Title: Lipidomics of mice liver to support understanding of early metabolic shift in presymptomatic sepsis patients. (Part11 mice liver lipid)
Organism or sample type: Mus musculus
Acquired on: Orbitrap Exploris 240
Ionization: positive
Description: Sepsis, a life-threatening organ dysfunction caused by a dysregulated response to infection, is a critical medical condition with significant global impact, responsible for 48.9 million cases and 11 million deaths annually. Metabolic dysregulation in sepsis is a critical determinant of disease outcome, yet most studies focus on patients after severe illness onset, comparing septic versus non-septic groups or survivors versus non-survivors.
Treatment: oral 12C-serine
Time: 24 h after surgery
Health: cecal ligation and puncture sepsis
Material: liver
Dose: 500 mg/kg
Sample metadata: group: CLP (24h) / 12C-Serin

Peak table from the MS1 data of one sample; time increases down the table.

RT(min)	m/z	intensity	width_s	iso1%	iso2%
6.35	769.897	2.0e5	12	-	-
6.35	717.517	1.9e5	5	-	-
6.35	452.394	1.6e5	29	-	-
6.39	736.489	5.0e5	7	46	-
6.41	856.583	1.6e5	9	-	-
6.42	450.431	2.6e5	6	34	-
6.44	626.216	5.8e5	11	61	-
6.44	522.150	1.8e5	7	42	43
6.44	560.903	1.7e5	7	-	-
6.50	760.493	3.3e5	8	55	-
6.50	755.221	1.5e5	5	-	-
6.51	787.507	1.8e5	13	-	-
6.52	716.230	4.0e5	5	58	-
6.52	774.252	1.4e5	3	-	-
6.53	728.230	3.8e5	6	73	-
6.53	651.145	2.2e5	5	-	-
6.54	667.176	1.2e6	7	67	58
6.54	758.277	5.7e5	7	70	45
6.55	685.186	6.2e5	7	-	-
6.55	792.576	3.2e5	8	39	-
6.55	376.396	2.6e5	3	-	-
6.55	846.522	1.6e5	3	-	-
6.55	652.146	1.6e5	5	-	-
6.55	612.163	1.4e5	4	-	-
6.56	686.187	4.7e5	8	67	31
6.56	840.507	3.4e5	7	-	-
6.56	563.074	2.4e5	7	55	56
6.56	794.511	2.1e5	5	-	-
6.56	686.556	1.8e5	3	-	-
6.56	777.569	1.5e5	7	-	-
6.57	798.528	6.1e5	5	57	-
6.57	866.575	2.8e5	3	58	-
6.57	484.384	2.4e5	7	-	-
6.58	833.588	1.4e6	12	43	-
6.58	742.562	6.4e5	6	50	-
6.58	814.537	4.9e5	10	58	-
6.58	741.516	3.3e5	7	-	-
6.58	816.587	2.4e5	8	-	-
6.58	512.416	1.8e5	114	-	-
6.58	722.514	1.7e5	7	-	-
6.58	652.494	1.6e5	4	-	-
6.58	912.514	1.4e5	5	-	-
6.59	570.547	1.4e6	5	36	8
6.59	882.599	4.5e5	8	72	-
6.59	757.647	3.2e5	5	-	-
6.59	614.484	1.7e5	12	-	-
6.61	752.522	1.0e6	7	-	-
6.61	767.537	5.7e5	7	-	-
6.61	824.541	3.1e5	5	59	-
6.61	565.354	1.5e5	7	-	-
6.62	780.553	1.6e6	7	43	-
6.62	788.522	5.9e5	7	47	-
6.62	730.536	4.8e5	9	-	-
6.62	772.548	3.5e5	7	51	-
6.62	391.754	2.5e5	5	-	-
6.62	738.375	2.1e5	5	-	-
6.62	842.591	1.9e5	4	82	-
6.62	386.378	1.8e5	5	-	-
6.62	502.293	1.7e5	5	-	-
6.63	397.754	4.9e5	5	39	-
6.63	763.510	3.5e5	7	-	-
6.63	232.928	2.1e5	9	-	-
6.63	678.508	1.5e5	5	-	-
6.64	214.918	4.0e5	18	-	-
6.64	766.574	3.6e5	5	-	-
6.64	659.492	3.4e5	4	-	-
6.64	371.358	2.6e5	7	-	-
6.65	371.264	1.4e6	4	43	-
6.65	768.553	9.8e5	7	54	-
6.65	858.600	9.1e5	6	54	-
6.65	753.525	6.9e5	5	-	-
6.65	834.575	6.6e5	5	56	-
6.65	904.591	5.6e5	5	-	-
6.65	786.505	4.8e5	5	-	-
6.65	878.576	3.6e5	6	73	-
6.65	526.431	2.3e5	30	-	-
6.65	628.194	1.6e5	9	-	-
6.66	723.049	5.7e5	3	-	-
6.66	578.478	3.8e5	3	-	-
6.66	331.248	3.6e5	8	-	-
6.68	787.524	3.8e5	3	-	-
6.71	716.513	1.1e6	10	-	-
6.75	827.550	1.2e6	6	-	-
6.75	201.890	1.2e6	8	-	-
6.76	227.451	1.3e6	6	-	-
6.76	201.768	6.6e5	5	-	-
6.77	859.537	1.7e6	7	127	-
6.77	423.264	1.2e6	10	-	-
6.78	201.639	1.4e6	10	-	-
6.78	958.510	1.2e6	11	-	-
6.79	762.504	1.6e6	7	-	-
6.80	1278.825	9.9e5	5	-	-
6.80	1270.305	9.8e5	5	103	-
6.81	896.539	1.6e6	13	66	-
6.82	1254.329	1.7e6	9	155	-
6.82	1262.316	1.6e6	3	-	-
6.84	963.532	1.0e6	7	-	-
6.85	886.513	1.0e6	4	-	-
6.85	913.527	8.1e5	4	-	-
6.86	959.513	3.8e5	5	-	-
